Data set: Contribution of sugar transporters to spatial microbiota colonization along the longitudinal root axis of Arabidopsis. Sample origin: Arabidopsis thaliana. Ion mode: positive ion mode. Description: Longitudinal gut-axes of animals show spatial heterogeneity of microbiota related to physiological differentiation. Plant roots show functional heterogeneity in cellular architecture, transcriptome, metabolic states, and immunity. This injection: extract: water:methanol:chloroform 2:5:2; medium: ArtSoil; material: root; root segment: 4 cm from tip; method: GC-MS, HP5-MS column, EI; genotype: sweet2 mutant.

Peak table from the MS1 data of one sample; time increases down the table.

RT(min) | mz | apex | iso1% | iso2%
12.07 | 295.1 | 2.8e3 | - | -
12.09 | 217.1 | 3.3e3 | - | -
12.11 | 66.9 | 2.0e3 | - | -
12.12 | 188.0 | 1.4e3 | - | -
12.12 | 453.1 | 1.2e3 | - | -
12.13 | 216.0 | 1.2e3 | - | -
12.13 | 142.1 | 4.3e3 | - | -
12.17 | 113.0 | 2.3e3 | - | -
12.17 | 84.0 | 8.1e3 | - | -
12.17 | 245.1 | 2.0e3 | - | -
12.17 | 203.0 | 1.4e3 | - | -
12.17 | 202.0 | 1.2e3 | - | -
12.18 | 129.1 | 8.4e3 | - | -
12.18 | 100.0 | 5.3e3 | - | -
12.18 | 221.0 | 2.6e3 | 19 | -
12.18 | 140.0 | 2.4e3 | - | -
12.18 | 174.0 | 2.0e3 | - | -
12.18 | 244.0 | 1.4e3 | - | -
12.18 | 220.1 | 1.3e3 | - | -
12.18 | 348.1 | 9.7e3 | 31 | 16
12.18 | 218.1 | 6.6e3 | - | -
12.18 | 204.0 | 4.6e3 | - | -
12.18 | 363.1 | 4.5e3 | - | -
12.18 | 258.1 | 4.2e3 | 30 | 12
12.18 | 274.1 | 2.3e3 | 23 | 23
12.18 | 364.1 | 2.1e3 | - | -
12.18 | 320.1 | 1.8e3 | - | -
12.18 | 114.0 | 1.7e3 | - | -
12.18 | 205.0 | 1.5e3 | - | -
12.18 | 214.0 | 1.2e3 | - | -
12.18 | 219.0 | 1.9e3 | - | -
12.19 | 217.0 | 3.3e3 | - | -
12.21 | 66.9 | 2.3e3 | - | -
12.22 | 193.0 | 2.4e3 | - | -
12.22 | 223.0 | 2.8e3 | - | -
12.22 | 282.0 | 1.3e3 | - | -
12.22 | 267.0 | 4.2e3 | 23 | 14
12.22 | 262.1 | 3.8e3 | - | -
12.23 | 263.1 | 1.8e3 | - | -
12.25 | 217.1 | 6.2e3 | - | -
12.25 | 129.0 | 4.3e3 | - | -
12.25 | 191.0 | 2.8e3 | - | -
12.25 | 155.0 | 1.4e3 | - | -
12.25 | 116.0 | 3.4e3 | - | -
12.25 | 204.0 | 1.9e3 | - | -
12.27 | 107.9 | 1.2e3 | - | -
12.27 | 192.1 | 7.9e3 | - | -
12.27 | 96.0 | 2.3e3 | - | -
12.28 | 61.0 | 2.4e3 | - | -
12.29 | 66.9 | 1.8e3 | - | -
12.31 | 66.9 | 1.7e3 | - | -
12.33 | 231.1 | 2.3e3 | - | -
12.33 | 189.0 | 2.2e3 | - | -
12.33 | 190.0 | 1.3e3 | - | -
12.33 | 188.1 | 8.4e3 | - | -
12.33 | 216.1 | 3.7e3 | - | -
12.33 | 303.1 | 2.1e3 | 30 | -
12.33 | 172.0 | 1.4e3 | - | -
12.33 | 141.0 | 1.3e3 | - | -
12.33 | 114.0 | 1.3e3 | - | -
12.34 | 218.1 | 2.0e3 | - | -
12.34 | 142.9 | 1.3e3 | - | -
12.35 | 204.0 | 3.9e3 | - | -
12.35 | 176.0 | 1.2e3 | - | -
12.35 | 205.0 | 1.1e3 | - | -
12.35 | 174.1 | 9.4e3 | - | -
12.35 | 333.1 | 1.7e3 | - | -
12.35 | 175.1 | 2.5e3 | - | -
12.35 | 197.0 | 1.5e3 | - | -
12.36 | 286.0 | 1.4e3 | 29 | -
12.37 | 285.0 | 1.3e3 | - | -
12.37 | 377.1 | 4.5e3 | 31 | 8
12.37 | 397.2 | 6.1e3 | 32 | 15
12.37 | 84.0 | 1.9e3 | - | -
12.38 | 129.0 | 3.6e3 | - | -
12.38 | 117.0 | 8.9e3 | - | -
12.38 | 145.0 | 2.0e3 | - | -
12.38 | 66.9 | 1.9e3 | - | -
12.39 | 257.2 | 8.9e3 | 26 | -
12.39 | 132.0 | 4.6e3 | - | -
12.41 | 210.9 | 1.6e3 | - | -
12.43 | 457.2 | 1.4e3 | 28 | -
12.44 | 214.2 | 4.6e3 | 18 | 10
12.45 | 66.9 | 1.7e3 | - | -
12.46 | 189.0 | 1.5e3 | - | -
12.46 | 403.1 | 1.3e3 | 43 | -
12.46 | 221.1 | 7.7e3 | 25 | 17
12.46 | 415.0 | 2.0e3 | - | -
12.46 | 295.1 | 1.6e3 | - | -
12.46 | 592.2 | 1.4e3 | - | -
12.46 | 99.1 | 1.3e3 | - | -
12.46 | 83.0 | 1.2e3 | - | -
12.47 | 416.0 | 1.2e3 | - | -
12.47 | 429.0 | 1.2e3 | - | -
12.47 | 341.0 | 2.6e3 | - | -
12.47 | 414.1 | 2.1e3 | - | -
12.47 | 591.2 | 2.1e3 | - | -
12.48 | 271.0 | 1.5e3 | 30 | -
12.49 | 232.0 | 1.1e3 | - | -
12.50 | 266.9 | 1.5e3 | 30 | -
